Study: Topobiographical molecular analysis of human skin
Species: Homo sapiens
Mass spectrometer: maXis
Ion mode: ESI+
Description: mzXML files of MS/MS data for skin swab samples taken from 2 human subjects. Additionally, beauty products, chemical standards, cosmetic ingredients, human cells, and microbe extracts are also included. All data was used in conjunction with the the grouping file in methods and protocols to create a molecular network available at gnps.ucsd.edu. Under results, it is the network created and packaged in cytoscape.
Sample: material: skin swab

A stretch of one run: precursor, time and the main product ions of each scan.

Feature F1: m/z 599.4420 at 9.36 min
{(255.231,44); (261.105,53); (267.228,62); (269.239,45); (277.178,62); (279.236,43); (295.187,100); (296.188,74); (317.170,49); (365.131,183); (411.360,999); (412.362,388); (413.360,47); (585.426,50)}

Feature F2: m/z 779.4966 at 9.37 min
{(117.087,624); (175.142,562); (178.092,916); (255.223,708); (261.107,708); (295.160,562); (337.105,853); (340.325,936); (412.359,728); (441.208,645); (653.432,624); (705.506,687); (776.575,583); (777.464,999)}

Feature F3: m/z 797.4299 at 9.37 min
{(139.109,103); (224.086,92); (238.117,88); (269.722,96); (270.212,103); (302.957,88); (337.103,103); (365.132,999); (365.793,96); (366.138,162); (367.140,199); (517.349,88); (553.391,96); (794.689,111)}

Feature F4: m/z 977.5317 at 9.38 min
{(177.089,928); (255.153,500); (275.101,514); (283.259,500); (309.273,757); (345.127,528); (375.131,471); (527.223,957); (528.229,728); (599.285,999); (617.295,928); (618.299,728); (835.548,599); (974.733,628)}

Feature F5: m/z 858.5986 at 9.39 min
{(173.154,778); (267.136,263); (269.713,273); (321.170,263); (337.102,652); (338.105,473); (341.265,400); (365.131,705); (854.674,494); (855.173,999); (855.644,337); (855.683,799); (856.183,368); (856.700,442)}

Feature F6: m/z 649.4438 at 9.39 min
{(153.123,119); (157.100,119); (174.157,115); (233.149,128); (233.183,119); (239.100,110); (255.228,193); (286.208,110); (337.104,999); (338.104,316); (339.118,119); (448.376,110); (647.461,151); (647.548,165)}

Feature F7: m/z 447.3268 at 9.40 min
{(121.027,126); (141.163,87); (149.022,999); (149.059,60); (150.026,87); (167.033,462); (168.033,43); (264.239,45); (266.023,43); (289.287,43); (331.064,43); (346.269,43); (365.130,75); (405.406,40)}

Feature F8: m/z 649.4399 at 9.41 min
{(107.963,88); (113.056,88); (121.096,103); (137.139,92); (153.086,84); (175.126,84); (261.111,88); (269.723,95); (307.154,88); (337.102,999); (338.108,450); (365.127,143); (561.454,88); (647.471,154)}

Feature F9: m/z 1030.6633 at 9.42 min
{(111.042,500); (129.051,404); (183.105,384); (201.115,663); (341.267,423); (342.263,413); (342.269,317); (365.135,317); (495.285,528); (695.387,336); (709.413,336); (763.452,788); (909.527,999); (1027.729,394)}

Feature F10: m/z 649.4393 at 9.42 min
{(101.094,89); (163.145,79); (169.118,92); (241.198,76); (262.114,111); (269.240,76); (269.726,79); (271.217,82); (337.103,999); (338.104,219); (338.167,92); (561.446,146); (647.482,92); (647.559,95)}

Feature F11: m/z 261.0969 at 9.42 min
{(113.060,799); (117.098,999); (127.111,999); (175.035,879); (191.063,919); (207.128,759); (225.138,759); (227.165,919); (259.082,759); (259.123,999); (259.191,599)}

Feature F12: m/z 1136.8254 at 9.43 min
{(107.083,58); (191.173,65); (217.115,56); (307.271,56); (309.278,999); (310.277,131); (361.207,56); (365.136,141); (366.142,78); (792.719,58); (966.747,58); (983.710,65); (1133.762,87); (1134.823,58)}

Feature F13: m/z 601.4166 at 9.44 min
{(107.087,123); (255.224,176); (261.105,369); (297.210,131); (297.276,135); (298.277,188); (309.271,143); (317.171,156); (337.104,168); (365.134,999); (366.139,266); (583.547,127); (585.436,111); (586.545,151)}

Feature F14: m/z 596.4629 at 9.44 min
{(133.096,100); (163.080,104); (183.099,272); (195.101,132); (205.131,104); (213.108,260); (277.178,176); (283.273,192); (293.174,144); (295.187,999); (296.193,116); (407.357,104); (593.510,132); (594.516,176)}

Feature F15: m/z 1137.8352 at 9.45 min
{(113.054,50); (141.110,63); (169.105,63); (178.126,54); (211.134,54); (230.090,59); (263.164,81); (265.246,50); (301.185,54); (309.277,999); (310.279,201); (335.300,54); (351.207,52); (691.520,52)}

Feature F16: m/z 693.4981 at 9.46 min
{(115.110,68); (117.088,70); (135.114,76); (173.154,223); (231.194,70); (255.233,115); (269.716,149); (297.278,62); (365.131,127); (411.362,62); (685.520,119); (686.026,66); (691.515,148); (693.495,999)}

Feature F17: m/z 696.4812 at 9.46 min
{(117.092,72); (173.153,293); (233.169,103); (355.274,90); (369.349,70); (429.280,75); (685.025,75); (685.512,185); (686.020,152); (687.517,75); (693.519,999); (694.034,672); (694.496,677); (694.606,103)}

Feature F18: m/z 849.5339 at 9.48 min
{(107.083,163); (169.071,163); (269.719,180); (283.262,999); (284.264,285); (293.134,174); (307.265,174); (337.099,203); (365.132,267); (469.336,174); (509.300,314); (724.440,203); (846.654,180); (847.558,174)}

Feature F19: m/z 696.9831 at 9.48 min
{(115.110,74); (117.089,69); (173.154,165); (231.192,95); (328.256,74); (337.097,76); (388.281,66); (685.519,84); (686.013,71); (687.504,68); (693.529,949); (694.033,999); (694.534,497); (695.035,165)}

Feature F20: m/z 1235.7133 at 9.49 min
{(196.103,756); (309.276,837); (337.108,999); (365.126,702); (405.342,702); (596.590,675); (647.409,621); (720.503,621); (735.324,621); (836.763,621); (1035.637,594); (1223.633,648); (1233.773,945); (1233.878,621)}

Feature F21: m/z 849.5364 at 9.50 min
{(111.042,263); (264.268,187); (269.723,205); (281.258,199); (283.263,999); (284.264,216); (365.127,222); (509.303,251); (510.307,175); (534.424,210); (723.426,374); (845.713,187); (846.627,193); (847.611,275)}

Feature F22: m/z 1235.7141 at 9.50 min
{(187.142,431); (269.138,431); (341.268,470); (365.131,431); (696.395,646); (732.103,489); (909.511,489); (964.553,470); (1035.651,470); (1082.742,489); (1110.630,822); (1232.827,470); (1232.878,999); (1233.937,529)}

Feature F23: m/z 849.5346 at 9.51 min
{(111.039,95); (123.077,92); (129.055,99); (214.157,118); (283.260,999); (509.309,175); (533.411,183); (577.375,111); (678.422,107); (723.431,244); (724.435,187); (773.568,95); (847.297,103); (847.558,168)}

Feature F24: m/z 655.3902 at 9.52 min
{(97.104,164); (103.078,177); (191.076,171); (295.189,171); (309.277,999); (310.275,221); (311.287,196); (312.291,228); (313.301,221); (337.101,367); (338.105,386); (365.137,177); (588.461,209); (636.595,215)}

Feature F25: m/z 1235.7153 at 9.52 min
{(129.053,999); (183.104,924); (313.290,550); (583.272,575); (589.480,575); (596.745,575); (657.418,600); (910.495,600); (940.548,674); (963.573,575); (964.571,575); (1232.827,724); (1233.721,650); (1233.834,625)}

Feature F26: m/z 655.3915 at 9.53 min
{(135.114,213); (177.094,208); (281.248,147); (283.253,178); (309.274,999); (310.277,218); (311.293,218); (312.291,157); (337.102,548); (338.108,294); (339.131,238); (365.135,294); (459.365,157); (619.486,167)}

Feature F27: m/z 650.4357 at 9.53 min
{(105.032,509); (122.104,73); (177.089,584); (219.217,100); (295.187,156); (311.292,978); (312.296,272); (337.101,999); (338.106,221); (377.198,237); (378.196,110); (633.433,108); (647.491,92); (648.566,148)}

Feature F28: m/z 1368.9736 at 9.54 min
{(97.100,700); (115.113,899); (117.087,999); (183.101,733); (242.853,800); (285.834,700); (326.938,733); (342.016,832); (343.215,700); (365.139,733); (365.298,766); (500.156,700); (759.427,832); (800.590,733)}

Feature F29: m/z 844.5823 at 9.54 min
{(111.042,297); (129.052,391); (213.195,196); (261.108,223); (283.266,229); (337.112,358); (341.267,999); (365.140,216); (475.272,202); (557.296,202); (701.452,196); (827.592,324); (841.667,250); (842.602,263)}

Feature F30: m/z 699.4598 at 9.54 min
{(115.111,38); (163.073,42); (173.152,55); (231.196,72); (301.213,41); (309.276,117); (371.243,37); (543.380,31); (687.496,39); (687.995,57); (696.005,719); (696.509,999); (697.010,582); (697.512,258)}

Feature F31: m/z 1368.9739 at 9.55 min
{(115.112,977); (173.150,999); (217.120,500); (277.211,500); (308.868,543); (310.292,500); (337.099,890); (339.194,521); (371.108,478); (423.320,521); (687.477,500); (1008.681,500); (1365.954,630); (1367.017,630)}

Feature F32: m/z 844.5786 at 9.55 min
{(111.041,316); (129.052,209); (183.098,234); (283.258,209); (341.270,999); (365.135,379); (555.389,297); (577.372,367); (680.601,253); (723.431,259); (828.594,348); (841.626,196); (841.697,221); (842.667,234)}

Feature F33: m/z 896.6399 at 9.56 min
{(113.132,280); (115.108,430); (117.089,619); (173.151,539); (175.131,659); (241.213,260); (283.258,409); (337.102,320); (340.099,380); (365.132,999); (366.134,430); (554.415,270); (756.476,280); (894.711,599)}

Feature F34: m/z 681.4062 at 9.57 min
{(115.110,53); (117.089,68); (159.137,41); (173.150,130); (175.130,52); (177.088,52); (231.195,37); (233.076,39); (337.102,548); (338.103,144); (365.133,999); (366.135,305); (405.318,44); (679.557,41)}

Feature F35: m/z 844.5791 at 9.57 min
{(101.057,273); (129.052,517); (215.124,349); (337.104,320); (341.265,999); (342.275,343); (509.303,314); (555.386,546); (683.426,291); (723.425,325); (827.587,726); (828.586,383); (841.665,325); (842.677,325)}

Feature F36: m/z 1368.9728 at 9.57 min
{(97.065,774); (117.091,999); (173.155,741); (214.963,709); (289.239,677); (341.016,677); (361.020,806); (435.121,870); (548.318,806); (602.358,709); (607.477,709); (646.603,741); (681.438,870); (1037.731,709)}

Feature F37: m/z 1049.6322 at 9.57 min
{(97.098,600); (117.065,555); (123.937,488); (267.149,577); (309.280,689); (365.157,555); (379.078,488); (407.373,622); (563.357,600); (709.418,711); (742.477,511); (923.541,999); (1046.793,622); (1047.792,577)}

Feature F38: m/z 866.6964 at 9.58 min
{(251.091,207); (255.230,999); (256.228,229); (257.232,303); (261.155,200); (279.161,192); (283.258,710); (319.258,222); (337.096,259); (365.133,237); (699.489,192); (778.557,192); (863.725,200); (864.121,200)}

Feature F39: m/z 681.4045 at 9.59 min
{(117.088,37); (173.152,114); (231.196,47); (233.172,47); (269.719,40); (283.262,38); (299.249,36); (327.751,39); (337.102,607); (338.106,105); (365.133,999); (366.137,283); (367.137,45); (678.566,50)}

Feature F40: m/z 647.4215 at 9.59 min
{(167.070,152); (176.113,146); (213.075,469); (309.132,189); (325.195,152); (337.102,999); (338.100,225); (365.133,225); (366.135,189); (416.347,177); (455.342,177); (455.395,152); (644.450,158); (645.478,390)}

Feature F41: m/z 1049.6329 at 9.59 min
{(121.103,710); (192.950,644); (197.120,710); (207.085,577); (310.270,755); (365.125,821); (578.380,688); (663.518,599); (723.428,599); (777.464,577); (923.557,799); (925.518,910); (1045.724,999); (1046.713,866)}

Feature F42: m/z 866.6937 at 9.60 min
{(109.098,139); (233.175,150); (255.229,999); (256.231,183); (283.259,288); (284.268,144); (285.690,161); (337.102,366); (365.136,227); (505.435,155); (555.460,144); (864.161,200); (864.680,144); (865.085,161)}

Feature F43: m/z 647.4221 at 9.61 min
{(153.053,87); (161.061,100); (212.197,97); (213.075,97); (311.140,80); (326.288,80); (337.101,999); (338.106,210); (366.128,84); (447.395,90); (455.328,107); (456.332,130); (644.538,87); (645.474,367)}

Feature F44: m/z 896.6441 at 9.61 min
{(115.109,466); (117.091,455); (173.149,999); (175.130,311); (283.258,322); (337.102,611); (365.133,899); (366.137,377); (469.325,333); (585.442,377); (893.659,322); (893.714,333); (894.676,488); (894.751,400)}

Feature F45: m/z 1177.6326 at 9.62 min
{(163.086,219); (177.083,342); (365.134,517); (545.247,254); (655.424,263); (727.329,289); (728.318,219); (799.386,999); (800.398,377); (801.468,298); (817.397,219); (818.397,526); (1037.518,237); (1038.511,316)}

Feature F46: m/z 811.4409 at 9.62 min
{(163.068,20); (173.151,33); (193.117,23); (283.260,82); (284.263,31); (317.881,22); (337.102,40); (365.133,999); (366.137,235); (469.329,20); (587.460,38); (801.615,26); (808.684,117); (809.640,71)}

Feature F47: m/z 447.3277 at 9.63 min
{(121.026,97); (149.022,999); (150.024,143); (151.027,97); (185.154,84); (227.120,92); (243.948,101); (277.930,88); (289.168,109); (305.318,84); (309.281,92); (365.134,126); (416.330,105); (433.199,84)}

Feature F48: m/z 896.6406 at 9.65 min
{(109.102,248); (115.109,412); (117.090,587); (173.150,999); (228.165,266); (283.263,376); (289.241,339); (337.105,257); (365.135,742); (366.139,257); (814.711,302); (820.652,257); (892.707,275); (894.746,275)}

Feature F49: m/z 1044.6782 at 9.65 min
{(111.042,575); (129.053,386); (197.117,250); (201.110,363); (215.122,257); (327.250,424); (341.270,999); (509.297,288); (563.350,325); (703.460,227); (709.411,484); (730.539,235); (777.470,674); (923.535,833)}

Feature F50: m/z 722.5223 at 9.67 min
{(117.090,461); (233.176,337); (250.142,406); (283.261,999); (284.260,227); (309.271,241); (360.184,207); (381.102,427); (381.264,234); (391.210,234); (714.037,227); (719.484,248); (719.620,275); (720.631,634)}

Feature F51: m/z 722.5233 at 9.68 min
{(115.113,495); (117.090,345); (173.152,336); (231.197,327); (250.143,383); (283.262,980); (308.264,345); (381.106,710); (397.386,345); (715.031,355); (719.591,317); (719.871,429); (720.026,429); (720.630,999)}

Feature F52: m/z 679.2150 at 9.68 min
{(241.215,33); (255.234,43); (283.260,110); (284.268,51); (301.734,35); (337.102,542); (338.105,99); (365.134,999); (365.181,33); (366.137,250); (367.135,54); (591.490,46); (663.446,31); (676.604,50)}

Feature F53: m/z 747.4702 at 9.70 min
{(187.074,559); (234.078,505); (269.094,591); (269.244,999); (270.103,473); (283.259,398); (309.274,816); (312.292,322); (337.103,365); (515.331,322); (744.536,903); (744.614,398); (744.663,774); (745.537,870)}

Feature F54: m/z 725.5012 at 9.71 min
{(115.110,252); (173.152,378); (231.195,95); (233.174,76); (250.144,95); (283.267,95); (289.232,76); (338.104,85); (365.131,155); (714.039,185); (722.326,97); (722.551,999); (723.051,995); (723.552,518)}

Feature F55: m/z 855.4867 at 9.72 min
{(173.154,467); (177.090,779); (189.056,506); (269.241,467); (283.256,493); (311.294,649); (345.129,584); (425.172,467); (545.235,700); (733.508,506); (851.573,714); (852.575,636); (852.705,999); (853.708,739)}

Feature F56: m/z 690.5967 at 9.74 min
{(255.230,999); (256.231,115); (269.240,115); (283.261,721); (284.269,144); (296.260,130); (297.276,133); (298.283,166); (309.277,222); (365.131,126); (685.010,118); (687.508,229); (688.017,389); (688.518,170)}

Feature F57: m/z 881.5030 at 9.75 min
{(105.033,773); (109.096,731); (123.043,717); (177.087,745); (263.095,535); (269.243,999); (337.311,591); (338.317,633); (381.157,844); (399.178,535); (759.507,577); (877.584,689); (878.731,717); (879.849,563)}

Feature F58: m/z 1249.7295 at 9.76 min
{(201.121,333); (203.139,262); (283.267,285); (341.267,452); (415.245,273); (430.292,262); (480.397,262); (509.310,262); (650.448,333); (1124.634,345); (1244.815,273); (1245.853,404); (1246.865,999); (1247.884,500)}

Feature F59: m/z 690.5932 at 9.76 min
{(255.230,999); (256.232,193); (269.246,435); (283.259,699); (284.265,139); (297.276,293); (299.287,139); (309.277,396); (310.278,113); (311.289,116); (687.513,297); (688.025,158); (688.505,132); (688.630,103)}

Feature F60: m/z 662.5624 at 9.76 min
{(227.199,457); (228.195,229); (255.229,716); (267.229,247); (269.245,487); (281.245,361); (282.250,271); (283.263,999); (284.263,319); (311.288,331); (365.134,644); (366.135,259); (643.551,259); (660.572,734)}

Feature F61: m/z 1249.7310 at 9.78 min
{(183.101,604); (193.085,558); (215.134,558); (243.945,558); (283.259,627); (309.134,604); (342.270,767); (575.448,604); (608.525,604); (661.463,837); (785.369,558); (1123.638,558); (1245.851,999); (1246.859,814)}

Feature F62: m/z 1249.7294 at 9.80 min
{(129.054,939); (190.130,757); (270.988,757); (283.176,787); (291.126,818); (321.879,727); (328.274,818); (416.254,727); (553.453,727); (777.475,787); (842.346,757); (1244.824,999); (1246.849,908); (1246.939,818)}

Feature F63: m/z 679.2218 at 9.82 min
{(223.132,23); (261.105,20); (283.264,43); (284.263,28); (337.103,450); (338.105,71); (339.111,18); (365.134,999); (366.136,176); (367.137,41); (483.345,33); (676.613,18); (677.430,32); (677.571,79)}

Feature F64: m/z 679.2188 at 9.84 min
{(156.132,24); (226.946,37); (253.068,37); (283.267,52); (337.101,413); (338.102,94); (365.134,999); (366.138,196); (367.145,26); (381.114,36); (665.445,30); (676.606,28); (677.438,47); (677.568,64)}

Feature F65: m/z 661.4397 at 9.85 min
{(141.109,206); (163.072,244); (179.070,190); (227.199,260); (245.088,185); (269.246,678); (270.245,228); (283.261,429); (309.278,461); (310.275,190); (365.134,999); (658.500,288); (658.593,233); (659.575,266)}

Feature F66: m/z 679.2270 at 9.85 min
{(117.057,23); (252.167,22); (282.250,21); (283.261,29); (284.266,28); (308.233,22); (337.102,324); (338.106,135); (365.135,999); (366.137,217); (367.141,55); (664.646,32); (677.436,47); (677.570,62)}

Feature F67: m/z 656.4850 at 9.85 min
{(133.064,221); (162.060,182); (179.071,257); (207.063,178); (225.074,999); (243.083,316); (279.185,134); (309.277,438); (339.102,130); (355.210,569); (365.132,158); (467.330,292); (468.328,166); (579.460,197)}

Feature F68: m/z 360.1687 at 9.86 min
{(105.032,143); (106.038,53); (107.965,34); (154.055,37); (163.074,999); (164.078,180); (165.079,22); (221.931,27); (222.966,29); (226.948,102); (259.087,33); (305.020,26); (321.095,30)}

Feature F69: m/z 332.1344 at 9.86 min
{(105.031,315); (106.036,80); (149.058,999); (150.061,191); (150.080,87); (151.061,64); (168.865,70); (172.039,80); (295.221,77); (309.890,70)}

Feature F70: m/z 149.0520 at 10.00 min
{(80.990,150); (97.966,272); (97.989,156); (102.088,163); (105.033,999); (110.009,150); (112.961,150); (112.991,156); (113.960,285); (116.972,224); (128.951,245); (131.999,150); (140.072,156); (140.949,156)}

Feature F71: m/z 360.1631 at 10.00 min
{(105.033,304); (106.036,34); (116.998,19); (163.074,999); (164.080,111); (200.989,19); (207.000,20); (285.351,19); (287.026,22); (308.356,20); (313.066,20); (313.861,20); (321.108,20); (322.107,20)}

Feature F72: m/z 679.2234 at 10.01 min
{(149.062,39); (246.813,41); (337.103,543); (338.105,155); (339.111,75); (365.134,999); (366.135,304); (368.142,58); (463.797,39); (468.803,38); (489.073,38); (530.493,39); (558.107,38); (638.158,38)}

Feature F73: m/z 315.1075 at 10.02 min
{(105.027,216); (149.052,999); (150.058,67); (158.905,44); (176.000,46); (177.083,478); (178.084,76); (185.827,42); (202.887,42); (218.997,46); (221.946,57); (235.065,44); (248.891,67); (294.125,53)}

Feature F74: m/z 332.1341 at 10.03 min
{(105.028,196); (106.032,26); (149.052,999); (149.085,27); (150.056,147); (151.060,31); (178.993,26); (207.023,29); (239.960,28); (253.001,26); (259.032,29); (267.906,31); (289.895,27); (311.893,29)}
